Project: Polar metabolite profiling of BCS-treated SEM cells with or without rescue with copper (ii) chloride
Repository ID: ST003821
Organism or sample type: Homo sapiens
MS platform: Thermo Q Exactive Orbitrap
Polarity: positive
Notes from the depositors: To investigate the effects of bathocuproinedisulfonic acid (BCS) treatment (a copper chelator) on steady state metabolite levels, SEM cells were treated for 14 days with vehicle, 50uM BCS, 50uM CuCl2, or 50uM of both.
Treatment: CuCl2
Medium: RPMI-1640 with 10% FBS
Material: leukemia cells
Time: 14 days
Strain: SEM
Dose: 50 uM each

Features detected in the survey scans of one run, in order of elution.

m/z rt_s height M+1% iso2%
225.196 38 6.0e4 - -
723.508 50 6.8e4 - -
339.310 51 8.1e4 - -
305.140 58 6.9e4 - -
210.197 59 6.3e4 - -
146.980 68 3.8e5 - -
154.990 68 7.3e4 - -
199.217 76 8.0e4 - -
182.190 77 1.7e5 - -
211.180 100 2.9e5 - -
305.141 100 6.4e4 - -
385.272 102 7.6e5 - -
884.538 103 7.6e5 88 50
909.541 103 2.6e5 - -
337.329 103 1.8e5 - -
625.514 105 6.7e5 37 -
603.534 105 6.6e5 45 -
930.603 105 5.9e5 58 -
932.617 105 3.5e5 - -
280.263 105 3.4e5 - -
653.546 105 3.3e5 - -
876.551 105 2.3e5 - -
732.336 106 7.7e5 - -
886.396 106 7.1e5 - -
918.368 106 6.6e5 - -
684.549 106 5.7e5 - -
395.366 106 5.6e5 - -
397.345 106 5.3e5 - -
943.412 106 5.2e5 - -
928.587 106 4.6e5 54 -
686.566 106 4.3e5 - -
429.288 106 3.7e5 - -
865.571 106 3.2e5 60 -
690.275 106 3.1e5 - -
651.531 106 2.9e5 - -
381.350 106 2.7e5 - -
618.409 106 2.6e5 - -
443.304 106 2.5e5 - -
863.556 106 2.4e5 78 -
562.347 106 1.8e5 - -
